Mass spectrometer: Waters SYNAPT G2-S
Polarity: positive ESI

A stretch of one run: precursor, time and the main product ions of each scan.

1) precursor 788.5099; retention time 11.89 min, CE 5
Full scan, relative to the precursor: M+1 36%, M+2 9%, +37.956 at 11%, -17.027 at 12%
#mass/charge,I(rel)
112.9594,3538
119.9410,4922
181.8788,5063
408.4819,3691
427.8147,4768
509.3251,6001
527.5518,3845
614.6763,4460
659.3311,3845
778.0679,10000

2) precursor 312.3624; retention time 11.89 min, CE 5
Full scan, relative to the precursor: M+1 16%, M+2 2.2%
#mass/charge,I(rel)
135.1071,1261
199.0119,1428
250.7761,1177
268.7725,1597
295.1993,1765
312.3657,10000

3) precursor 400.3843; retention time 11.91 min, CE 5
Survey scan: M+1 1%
#mass/charge,I(rel)
295.0940,3208
311.2963,7314
344.9817,5913
359.1194,2205
400.3802,10000

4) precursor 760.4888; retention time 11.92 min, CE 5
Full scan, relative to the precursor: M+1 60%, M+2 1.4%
#mass/charge,I(rel)
297.7738,7759
307.3821,7163
308.9384,7017
313.8579,6719
344.0568,7017
456.4242,9702
548.0972,8506
675.7521,7314
724.5100,10000
742.9276,7314

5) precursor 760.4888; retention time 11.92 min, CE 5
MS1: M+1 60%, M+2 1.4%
#mass/charge,I(rel)
133.0811,4153
384.9480,3000
412.6820,3462
524.8042,3538
553.6760,3538
567.5599,2384
609.4750,2693
618.7198,2384
677.0363,2693
760.4860,10000

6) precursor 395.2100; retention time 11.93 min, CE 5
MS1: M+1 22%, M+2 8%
#mass/charge,I(rel)
127.9055,4109
129.0471,3289
193.1158,3289
224.8100,3972
225.1095,3562
273.1623,4385
290.8759,3562
337.1452,4932
381.3177,4658
395.2071,10000

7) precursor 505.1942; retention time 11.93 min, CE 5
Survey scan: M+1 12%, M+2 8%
#mass/charge,I(rel)
122.9153,2380
221.9693,1995
270.7049,1801
285.7267,1287
361.8986,2123
419.0244,3215
471.6954,3538
476.0672,1544
505.1877,3706
505.1963,10000

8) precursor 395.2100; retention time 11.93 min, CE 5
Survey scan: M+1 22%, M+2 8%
#mass/charge,I(rel)
115.9555,2830
151.8293,6040
161.0171,3962
179.0243,2830
225.1098,4150
245.8401,2830
335.1924,3208
376.4254,4150
395.2148,10000

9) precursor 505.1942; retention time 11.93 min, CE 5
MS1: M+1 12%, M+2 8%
#mass/charge,I(rel)
106.0595,6792
133.0794,2642
188.0195,4529
278.7902,5850
370.9311,2830
399.3711,6226
424.1512,4529
439.4244,10000
505.1915,6416

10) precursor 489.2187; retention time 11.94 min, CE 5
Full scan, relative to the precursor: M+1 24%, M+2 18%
#mass/charge,I(rel)
177.8395,1959
245.0145,1047
296.8838,1234
316.0439,1476
359.3768,1691
420.1336,939
448.0674,2040
482.8707,2146
484.8521,993
489.2187,10000

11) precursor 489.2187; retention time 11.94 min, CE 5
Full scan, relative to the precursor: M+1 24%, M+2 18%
#mass/charge,I(rel)
72.9926,1295
275.1817,1133
384.0498,1498
409.1904,1538
417.1946,1377
424.8127,2146
483.8108,1458
487.6673,1093
489.2153,10000
489.2258,4998

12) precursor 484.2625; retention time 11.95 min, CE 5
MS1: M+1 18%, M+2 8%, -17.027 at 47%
#mass/charge,I(rel)
154.1686,2401
225.1100,9482
260.9026,1909
282.1578,2340
288.8047,2217
350.8219,2217
395.2077,10000
443.4202,5171
467.2323,2649
484.2672,5171

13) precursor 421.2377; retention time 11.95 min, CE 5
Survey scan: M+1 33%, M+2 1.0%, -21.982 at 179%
#mass/charge,I(rel)
80.9765,623
92.9543,858
199.2088,665
208.0994,1246
321.1411,623
358.6900,997
372.2679,1704
397.0553,623
421.2384,10000

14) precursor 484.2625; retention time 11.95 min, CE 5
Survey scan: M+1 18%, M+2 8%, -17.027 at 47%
#mass/charge,I(rel)
225.1087,2551
226.1126,2046
395.2029,2815
395.2103,10000
433.0708,691
438.0621,717
444.9450,717
467.2332,903
467.5442,797
484.2650,3708

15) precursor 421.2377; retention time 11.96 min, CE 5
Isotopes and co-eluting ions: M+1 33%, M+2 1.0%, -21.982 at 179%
#mass/charge,I(rel)
105.0625,374
203.0415,319
320.1093,249
321.1417,1081
337.0605,263
338.1645,319
363.2977,748
421.2387,10000

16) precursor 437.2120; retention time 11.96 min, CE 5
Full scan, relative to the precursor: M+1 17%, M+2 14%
#mass/charge,I(rel)
78.9536,3335
90.0012,2515
98.9281,1696
109.0537,2078
313.6751,3062
327.8768,2406
353.2052,2678
388.9631,2296
421.3245,1859
437.2112,10000

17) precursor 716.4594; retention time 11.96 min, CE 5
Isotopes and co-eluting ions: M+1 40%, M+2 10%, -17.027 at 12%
#mass/charge,I(rel)
323.9923,3020
358.9951,1510
360.1931,2266
433.6803,2944
507.3029,1812
570.0210,2190
688.9589,2717
711.7411,2793
716.4516,3323
716.4651,10000

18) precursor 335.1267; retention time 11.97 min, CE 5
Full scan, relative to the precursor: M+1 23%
#mass/charge,I(rel)
171.0215,622
195.1109,1515
235.8599,854
295.8642,1010
296.0966,738
315.3912,777
335.1267,10000

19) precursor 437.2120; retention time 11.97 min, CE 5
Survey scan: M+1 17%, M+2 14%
#mass/charge,I(rel)
190.0600,590
191.9662,1180
217.0133,525
300.0257,688
306.2464,656
309.6802,1049
437.2147,10000

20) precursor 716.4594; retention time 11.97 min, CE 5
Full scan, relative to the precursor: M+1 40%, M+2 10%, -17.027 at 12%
#mass/charge,I(rel)
121.0574,9178
215.7911,2786
221.1342,3442
252.1335,7050
268.9119,3770
413.2331,3770
508.2692,4753
597.3688,3278
672.6443,4753
699.4380,10000

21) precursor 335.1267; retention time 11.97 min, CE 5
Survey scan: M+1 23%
#mass/charge,I(rel)
60.0406,229
93.0628,386
173.0914,281
200.8228,199
335.1247,10000

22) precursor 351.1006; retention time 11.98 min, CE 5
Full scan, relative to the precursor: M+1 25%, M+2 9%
#mass/charge,I(rel)
71.9507,1103
107.0922,1396
124.8852,1323
225.1260,1103
236.0277,4448
268.8517,1396
290.1143,1470
309.7630,1581
332.0768,1140
351.1048,10000

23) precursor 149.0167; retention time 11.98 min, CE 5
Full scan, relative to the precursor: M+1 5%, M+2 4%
#mass/charge,I(rel)
92.9093,1533
121.0198,4890
122.0654,1825
149.0155,10000

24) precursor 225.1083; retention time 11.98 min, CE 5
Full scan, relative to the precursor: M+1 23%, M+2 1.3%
#mass/charge,I(rel)
69.9944,7584
111.0840,5171
151.0350,4826
169.1373,10000
170.0874,6895
174.1310,7207
184.8784,5516
225.1084,7584

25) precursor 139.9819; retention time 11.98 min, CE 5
#mass/charge,I(rel)
98.9530,10000
99.9500,4517
100.9494,7095
139.9817,8711

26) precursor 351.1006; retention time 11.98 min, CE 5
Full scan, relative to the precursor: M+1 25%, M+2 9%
#mass/charge,I(rel)
175.1246,1444
311.1549,1216
337.3164,1140
351.0996,10000

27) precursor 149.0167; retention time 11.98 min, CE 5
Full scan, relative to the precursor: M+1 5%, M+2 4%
#mass/charge,I(rel)
59.4292,755
69.1139,665
121.0198,574
132.0979,483
149.0153,10000

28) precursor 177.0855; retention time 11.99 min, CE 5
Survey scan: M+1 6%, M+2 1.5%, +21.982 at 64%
#mass/charge,I(rel)
83.0408,1315
91.0466,2223
95.0498,2986
98.0622,2388
128.0566,3208
135.0729,2090
177.0857,10000

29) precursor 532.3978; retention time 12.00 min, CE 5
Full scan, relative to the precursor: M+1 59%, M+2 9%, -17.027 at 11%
#mass/charge,I(rel)
215.1255,3538
262.0857,3999
321.2473,6616
334.2186,4153
358.8516,5537
493.7649,3384
497.2022,5386
515.3658,6309
527.3455,3538
532.3923,10000

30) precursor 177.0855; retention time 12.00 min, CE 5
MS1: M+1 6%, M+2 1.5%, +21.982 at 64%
#mass/charge,I(rel)
98.9519,1570
119.0775,1652
135.1071,1901
139.0125,1238
162.0604,1984
177.0874,10000

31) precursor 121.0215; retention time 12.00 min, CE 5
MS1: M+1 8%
#mass/charge,I(rel)
52.9839,10000
70.0547,2537
93.0276,3076
121.0206,2435

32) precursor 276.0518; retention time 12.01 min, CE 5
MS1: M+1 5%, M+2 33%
#mass/charge,I(rel)
137.9700,867
150.9632,4277
178.9526,1272
179.9634,1908
185.9184,1619
192.0917,1272
201.0415,10000
201.9921,983
276.0491,3872

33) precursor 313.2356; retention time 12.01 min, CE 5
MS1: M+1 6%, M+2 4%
#mass/charge,I(rel)
121.0207,6963
121.8602,2059
148.0476,1960
149.0169,4502
151.0242,2646
205.0781,4902
235.0253,2255
268.8964,2549
276.0526,5000
313.2389,10000

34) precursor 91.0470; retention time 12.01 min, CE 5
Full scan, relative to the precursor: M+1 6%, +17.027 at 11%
#mass/charge,I(rel)
91.0470,10000

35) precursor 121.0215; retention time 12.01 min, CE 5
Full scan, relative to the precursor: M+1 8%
#mass/charge,I(rel)
107.0443,1400
121.0197,10000

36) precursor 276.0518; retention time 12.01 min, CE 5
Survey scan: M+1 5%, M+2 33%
#mass/charge,I(rel)
151.0696,1038
172.9785,986
173.0511,1078
180.9571,1089
180.9896,1349
198.9696,1038
201.0418,10000
219.9841,1541
252.9527,1919
259.8770,1193

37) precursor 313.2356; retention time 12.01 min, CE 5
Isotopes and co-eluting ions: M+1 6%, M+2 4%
#mass/charge,I(rel)
100.0329,1980
122.9635,3665
149.0178,10000
150.0198,4060
209.1190,3169
247.1417,2278
276.0462,2394
276.0521,1863
276.1870,2476
313.2365,8198

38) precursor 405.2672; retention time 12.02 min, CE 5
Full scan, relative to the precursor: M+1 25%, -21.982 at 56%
#mass/charge,I(rel)
204.2564,1545
247.0330,3442
324.1970,2949
329.6743,1545
363.2617,1475
368.2119,1967
387.2759,2178
396.6612,3162
405.2635,10000
405.2706,4824

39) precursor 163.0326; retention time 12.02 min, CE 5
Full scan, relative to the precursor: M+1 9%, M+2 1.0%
#mass/charge,I(rel)
56.0251,1819
67.9893,4548
98.9550,1616
113.9556,2426
121.0589,4951
133.0233,2223
135.0408,4143
139.0902,2426
163.0286,5767
163.0334,10000

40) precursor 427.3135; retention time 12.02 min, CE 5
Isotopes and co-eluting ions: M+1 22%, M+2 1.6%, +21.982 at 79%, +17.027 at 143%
#mass/charge,I(rel)
121.0686,10000
165.0855,3809
173.9594,3174
177.1057,2856
226.0696,10000
239.1394,3015
315.1722,3015
315.1818,3333
316.1874,3174
412.1572,8096

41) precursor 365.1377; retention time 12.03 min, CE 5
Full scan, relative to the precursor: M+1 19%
#mass/charge,I(rel)
52.0227,4544
156.0092,9089
177.0574,10000
228.0317,6364
325.0790,5758
338.2103,4544
351.2355,5758
365.1341,5758

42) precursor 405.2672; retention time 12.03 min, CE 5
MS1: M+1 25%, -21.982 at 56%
#mass/charge,I(rel)
305.2184,425
322.7934,461
346.0771,319
362.1371,443
367.8118,355
391.2901,461
405.2669,10000

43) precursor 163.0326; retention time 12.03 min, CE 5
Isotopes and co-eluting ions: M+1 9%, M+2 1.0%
#mass/charge,I(rel)
81.9272,802
84.9323,1123
103.0447,3530
109.0561,946
121.0581,1230
124.9526,909
124.9604,802
148.0774,1604
163.0315,10000

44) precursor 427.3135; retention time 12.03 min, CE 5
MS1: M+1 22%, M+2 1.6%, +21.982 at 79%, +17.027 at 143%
#mass/charge,I(rel)
133.0798,9414
165.0857,7354
187.1724,8823
227.1721,5884
228.7439,5884
233.1890,10000
311.2914,6177
315.1846,7354
348.7820,7354
389.0393,5586

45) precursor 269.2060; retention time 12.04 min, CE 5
#mass/charge,I(rel)
84.9518,2968
99.9743,2969
101.1074,3365
136.9689,3069
206.8621,2969
230.8651,3168
237.2168,4356
240.9290,5541
241.0703,2969
269.2062,10000

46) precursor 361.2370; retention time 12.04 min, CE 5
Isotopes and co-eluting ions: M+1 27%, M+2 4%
#mass/charge,I(rel)
143.8482,367
157.0940,604
211.1063,1078
211.9081,302
220.1362,410
266.3062,496
361.2371,10000

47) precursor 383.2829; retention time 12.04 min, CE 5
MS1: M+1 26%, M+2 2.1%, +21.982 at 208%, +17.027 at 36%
#mass/charge,I(rel)
89.0503,1866
165.0857,3333
173.1310,2666
209.1096,2258
223.1564,3999
261.9188,3333
271.1472,10000
326.2070,2400
344.1640,2534
360.3473,2534

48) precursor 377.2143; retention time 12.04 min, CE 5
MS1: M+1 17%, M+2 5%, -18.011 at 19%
#mass/charge,I(rel)
158.8849,894
257.0694,1431
277.7999,1132
339.3185,1669
377.2108,10000
377.2182,2808

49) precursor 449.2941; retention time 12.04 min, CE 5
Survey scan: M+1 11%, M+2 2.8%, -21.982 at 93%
#mass/charge,I(rel)
332.0560,938
369.3184,1771
442.3901,989
449.2958,10000

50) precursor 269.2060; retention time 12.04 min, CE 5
#mass/charge,I(rel)
160.0804,4679
165.0828,4466
227.0418,9358
241.0688,9148
241.1583,4466
242.0666,5957
244.0618,8722
250.0368,7235
252.0878,4892
269.2082,10000

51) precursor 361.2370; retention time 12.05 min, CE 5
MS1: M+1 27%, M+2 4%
#mass/charge,I(rel)
177.1271,217
185.1079,505
344.0753,375
350.9098,332
354.0471,563
361.2377,10000

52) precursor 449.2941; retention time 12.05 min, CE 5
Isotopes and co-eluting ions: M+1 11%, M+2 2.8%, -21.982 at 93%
#mass/charge,I(rel)
227.1235,3720
251.1391,3955
333.7997,5581
433.3527,4187
433.3808,10000
434.9960,7439
436.6824,3955

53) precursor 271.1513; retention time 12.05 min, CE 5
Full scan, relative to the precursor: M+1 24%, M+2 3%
#mass/charge,I(rel)
82.0390,3611
171.0186,4443
185.0910,4443
187.1066,3472
226.2222,4443
229.0686,10000
236.1448,3472
255.0769,3472
256.1714,6250
268.0154,4443

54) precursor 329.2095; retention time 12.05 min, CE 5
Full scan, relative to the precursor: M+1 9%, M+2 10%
#mass/charge,I(rel)
191.2416,1309
209.0906,2805
227.8925,2991
287.8624,1683
293.6837,2057
323.3711,3459
329.2049,10000

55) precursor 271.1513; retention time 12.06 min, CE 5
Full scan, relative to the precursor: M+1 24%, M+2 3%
#mass/charge,I(rel)
81.0630,10000
148.9638,2607
176.9617,1920
184.0954,3018
189.0430,7407
227.0450,3979
229.0276,2333
229.8591,3840

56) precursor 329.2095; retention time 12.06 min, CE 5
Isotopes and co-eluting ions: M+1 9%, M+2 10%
#mass/charge,I(rel)
240.0814,10000
307.1622,7500

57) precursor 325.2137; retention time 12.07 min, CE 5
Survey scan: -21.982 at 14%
#mass/charge,I(rel)
109.1334,3047
162.1345,3142
173.1632,3047
204.9133,4951
251.0462,3047
269.1544,5430
285.0983,2952
294.2949,10000
318.0641,7236
325.2109,9521

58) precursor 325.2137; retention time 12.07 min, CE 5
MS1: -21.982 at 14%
#mass/charge,I(rel)
67.9334,8086
123.0296,3831
150.9101,3831
223.0007,3618
224.9405,3618
281.6991,6172
285.1035,3403
289.1579,5532
293.1660,4468
325.2140,10000

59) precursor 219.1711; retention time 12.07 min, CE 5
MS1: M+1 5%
#mass/charge,I(rel)
141.8235,2856
148.0422,3333
150.9837,4524
156.8553,2976
193.0556,3572
193.8403,5117
197.8964,3096
204.0862,5596
205.0149,3452
219.1700,10000

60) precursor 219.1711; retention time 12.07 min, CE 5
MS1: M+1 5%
#mass/charge,I(rel)
52.9886,2201
167.0517,1290
185.9319,1063
219.1700,10000

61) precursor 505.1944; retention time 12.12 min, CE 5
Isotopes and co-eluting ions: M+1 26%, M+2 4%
#mass/charge,I(rel)
255.3147,2615
266.0645,4546
340.8553,2500
403.9468,1932
432.1247,4431
487.2660,2046
505.1951,10000

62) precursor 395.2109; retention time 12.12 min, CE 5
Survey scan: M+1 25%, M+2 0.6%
#mass/charge,I(rel)
170.9898,1975
191.9477,2417
225.1091,2527
299.1543,4944
299.1660,2527
335.8645,2527
395.2073,10000

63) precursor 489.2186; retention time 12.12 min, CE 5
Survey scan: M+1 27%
#mass/charge,I(rel)
115.0541,1676
136.1158,1099
147.1691,1292
243.1068,879
292.2922,879
334.2013,1099
372.3643,1016
431.7500,934
479.3452,1071
489.2191,10000

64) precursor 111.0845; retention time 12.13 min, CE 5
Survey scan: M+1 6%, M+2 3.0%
#mass/charge,I(rel)
70.0555,8726
72.0369,10000

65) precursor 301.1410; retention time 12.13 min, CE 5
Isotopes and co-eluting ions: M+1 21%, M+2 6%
#mass/charge,I(rel)
199.1023,1428
272.0426,2856
285.0618,2273
301.1406,10000

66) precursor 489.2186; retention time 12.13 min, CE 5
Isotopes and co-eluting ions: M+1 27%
#mass/charge,I(rel)
59.0408,800
168.9137,1350
245.2269,750
410.1342,1200
413.6796,850
466.6528,1700
489.2199,10000

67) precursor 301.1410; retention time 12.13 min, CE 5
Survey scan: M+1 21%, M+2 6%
#mass/charge,I(rel)
125.0991,661
143.0800,1048
213.1586,772
255.0435,1633
264.0169,739
272.0469,817
301.1414,10000

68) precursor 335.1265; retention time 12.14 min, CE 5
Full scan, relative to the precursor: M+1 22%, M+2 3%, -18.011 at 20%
#mass/charge,I(rel)
90.0161,2325
162.9355,1682
222.9764,2227
270.7396,1930
271.3228,2079
273.0826,2227
321.2793,1930
331.3960,2325
332.3750,1732
335.1290,10000

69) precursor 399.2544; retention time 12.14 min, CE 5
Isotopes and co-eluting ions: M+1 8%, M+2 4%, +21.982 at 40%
#mass/charge,I(rel)
98.9791,1981
143.0095,1792
199.0659,2830
226.8721,2170
265.0092,2264
296.2933,2358
299.1591,4812
340.3658,2170
372.9220,2264
399.2556,10000

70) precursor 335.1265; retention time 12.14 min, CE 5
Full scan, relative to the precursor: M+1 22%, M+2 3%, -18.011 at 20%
#mass/charge,I(rel)
118.8687,873
200.8937,800
256.0424,764
257.2173,728
267.1389,1018
323.8834,545
335.1255,10000

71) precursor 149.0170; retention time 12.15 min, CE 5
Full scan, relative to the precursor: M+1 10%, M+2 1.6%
#mass/charge,I(rel)
50.9918,479
54.9816,404
65.0307,566
104.0427,458
109.0625,404
121.0211,3989
130.9237,620
149.0163,10000

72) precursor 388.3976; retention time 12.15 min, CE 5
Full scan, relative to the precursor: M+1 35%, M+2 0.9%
#mass/charge,I(rel)
144.8581,531
176.1992,796
185.9836,914
189.8708,649
296.3257,630
320.1207,1504
327.2004,590
340.0992,1150
384.8203,1385
388.4005,10000

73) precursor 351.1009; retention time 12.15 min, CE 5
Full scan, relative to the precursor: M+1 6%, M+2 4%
#mass/charge,I(rel)
115.9649,5664
175.1267,6332
186.0257,9332
186.9630,8642
227.9385,5664
238.1850,7663
257.1399,6999
267.8863,7333
277.2084,6999
337.1241,10000

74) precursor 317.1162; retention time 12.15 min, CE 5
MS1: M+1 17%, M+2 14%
#mass/charge,I(rel)
142.9280,6001
169.1514,7886
219.9888,7202
242.9531,7202
248.7954,7998
280.8319,7202
317.1166,10000

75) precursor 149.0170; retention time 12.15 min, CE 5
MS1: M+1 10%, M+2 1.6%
#mass/charge,I(rel)
65.0321,1284
111.9611,1376
121.0221,9814
149.0176,10000

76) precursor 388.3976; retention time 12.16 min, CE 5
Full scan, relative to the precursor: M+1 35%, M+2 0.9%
#mass/charge,I(rel)
191.1356,544
256.7521,2039
296.3303,1768
304.7997,510
338.8992,476
350.1138,646
388.3993,10000

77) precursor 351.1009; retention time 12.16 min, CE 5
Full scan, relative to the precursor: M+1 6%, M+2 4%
#mass/charge,I(rel)
148.9963,4285
250.9645,10000
255.0975,5713
310.1581,6855
310.1762,9141
312.9501,9141
313.0738,5142

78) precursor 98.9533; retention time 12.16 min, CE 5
#mass/charge,I(rel)
91.4955,10000

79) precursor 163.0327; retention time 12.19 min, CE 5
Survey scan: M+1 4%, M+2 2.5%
#mass/charge,I(rel)
62.9944,7964
95.0479,3506
105.0265,6440
106.8781,7119
117.9554,6611
124.9574,3899
135.0739,4238
140.9979,10000
144.9232,7119
163.0303,8984

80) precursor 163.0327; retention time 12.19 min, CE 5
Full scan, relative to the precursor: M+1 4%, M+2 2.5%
#mass/charge,I(rel)
95.9458,2717
115.0479,5620
125.0609,3442
135.0977,4531
148.8347,8516
163.0303,10000

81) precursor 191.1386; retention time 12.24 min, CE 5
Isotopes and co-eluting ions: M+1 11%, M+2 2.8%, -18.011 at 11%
#mass/charge,I(rel)
53.9729,4517
100.1026,2742
131.0654,3064
135.1127,5322
149.9280,3386
152.2016,2419
175.1899,2419
191.1371,10000

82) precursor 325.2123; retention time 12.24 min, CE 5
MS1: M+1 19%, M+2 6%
#mass/charge,I(rel)
97.0926,2373
223.1396,1643
232.9735,1278
243.9796,1643
255.1704,1917
293.1860,2190
295.1989,2190
325.2118,10000

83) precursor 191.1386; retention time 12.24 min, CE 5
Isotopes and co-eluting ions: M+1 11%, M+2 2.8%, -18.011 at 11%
#mass/charge,I(rel)
109.0934,8252
119.0762,10000
135.0739,3750
149.0856,9248
153.0684,7251
173.9233,7002
174.1194,10000
174.1430,3999
175.0568,3750
191.1397,4751

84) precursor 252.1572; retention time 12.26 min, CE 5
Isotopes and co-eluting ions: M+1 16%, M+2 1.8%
#mass/charge,I(rel)
75.9300,3684
92.0671,3262
106.0940,5762
189.8961,10000
200.2327,3586
208.9892,3369
212.1484,5000
236.1581,4238
241.7807,3479
252.1580,6523

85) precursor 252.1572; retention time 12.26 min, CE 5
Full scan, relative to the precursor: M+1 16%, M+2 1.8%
#mass/charge,I(rel)
54.9398,2087
95.0757,1766
120.0476,1606
140.0741,1526
149.0907,1606
165.0658,2971
193.1255,2249
213.0852,2891
236.1587,2568
252.1570,10000

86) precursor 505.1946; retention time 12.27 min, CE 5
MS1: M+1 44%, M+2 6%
#mass/charge,I(rel)
193.8822,2712
238.9851,2170
345.9548,2325
387.9916,2325
412.0905,2325
444.8054,3877
481.2185,2480
498.0794,3101
499.7452,3721
505.1879,10000

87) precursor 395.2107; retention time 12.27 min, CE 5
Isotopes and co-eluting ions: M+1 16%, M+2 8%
#mass/charge,I(rel)
100.0012,2054
239.2313,2054
246.1763,2739
251.0683,4246
349.2473,4109
362.1659,3972
395.2104,10000

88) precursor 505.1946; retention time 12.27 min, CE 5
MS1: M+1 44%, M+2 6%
#mass/charge,I(rel)
378.4163,6767
390.2769,3836
463.2855,5191
464.2034,4965
505.1882,10000
505.2018,5975

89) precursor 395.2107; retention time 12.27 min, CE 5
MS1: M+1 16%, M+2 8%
#mass/charge,I(rel)
199.0683,1655
214.0808,1522
225.1042,1279
225.1127,1661
282.8612,3188
296.2979,1232
354.2992,1232
355.2076,1594
380.1957,1232
395.2137,10000

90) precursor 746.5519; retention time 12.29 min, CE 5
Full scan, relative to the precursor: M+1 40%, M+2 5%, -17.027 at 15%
#mass/charge,I(rel)
84.9399,1407
360.8203,1538
389.1675,1375
446.9869,1440
478.9630,1735
513.3607,1538
559.6484,2324
678.9993,1865
713.6030,1440
746.5538,10000

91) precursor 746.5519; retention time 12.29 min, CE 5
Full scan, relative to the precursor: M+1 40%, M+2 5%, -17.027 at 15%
#mass/charge,I(rel)
227.1964,7729
423.2018,2449
569.0441,2832
577.3862,2142
610.1014,2908
627.1474,2372
679.9404,2832
690.5573,2832
734.6216,2142
746.5465,10000

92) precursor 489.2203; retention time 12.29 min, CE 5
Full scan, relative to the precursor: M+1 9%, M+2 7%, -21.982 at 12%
#mass/charge,I(rel)
80.0296,4875
182.9825,3780
290.8966,3482
294.7596,3382
294.9176,6365
309.9377,6965
358.6680,3482
360.2093,4277
422.4661,6665
489.2241,10000

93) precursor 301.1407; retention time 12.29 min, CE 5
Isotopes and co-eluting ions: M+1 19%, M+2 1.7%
#mass/charge,I(rel)
120.9124,2268
188.8607,876
195.2416,1185
216.0620,1392
235.7981,980
245.1298,1959
276.2985,825
284.8676,773
301.1401,10000

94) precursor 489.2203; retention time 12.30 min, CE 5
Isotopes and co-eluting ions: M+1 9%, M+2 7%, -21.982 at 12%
#mass/charge,I(rel)
231.8106,1053
298.7426,1250
316.1350,987
403.2313,2434
406.7826,3289
409.1576,1644
434.9673,1578
471.3381,1053
475.3467,1448
489.2198,10000

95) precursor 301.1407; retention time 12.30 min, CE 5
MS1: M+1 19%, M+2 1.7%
#mass/charge,I(rel)
130.0596,3284
162.0742,2964
162.1026,10000
240.0895,3704
244.1594,3518
259.1638,6113
301.1393,8496

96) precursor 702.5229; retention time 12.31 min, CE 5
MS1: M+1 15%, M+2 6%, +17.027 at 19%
#mass/charge,I(rel)
177.1055,3589
227.1966,6182
227.9220,2991
287.2469,5386
389.1104,3059
420.9507,5186
432.3033,3457
509.2240,3125
670.6774,3589
702.5246,10000

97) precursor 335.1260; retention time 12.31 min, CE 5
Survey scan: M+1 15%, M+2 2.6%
#mass/charge,I(rel)
53.9869,4252
74.0694,4729
150.1727,10000
154.2035,4989
175.1690,4252
294.1479,6001
295.0824,6502
297.9504,6749
329.7727,3751

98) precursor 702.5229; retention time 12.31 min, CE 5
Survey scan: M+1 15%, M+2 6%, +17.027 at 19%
#mass/charge,I(rel)
227.1979,6733
445.4452,1663
527.4935,1066
612.0583,1023
644.0240,852
653.4677,1151
656.1682,1747
686.5033,2856
702.5128,5918
702.5247,10000

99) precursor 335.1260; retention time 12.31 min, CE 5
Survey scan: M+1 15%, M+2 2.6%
#mass/charge,I(rel)
118.8656,1530
237.1471,2448
251.1736,1733
259.8997,4080
297.1804,2448
335.1269,10000

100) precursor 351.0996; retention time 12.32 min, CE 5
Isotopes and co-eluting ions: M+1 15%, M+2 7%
#mass/charge,I(rel)
61.8956,4495
94.9173,4045
160.1214,4045
179.9529,6968
215.7608,9326
216.8377,10000
260.9949,5283
319.1282,5396
334.1419,4158
351.1003,7979
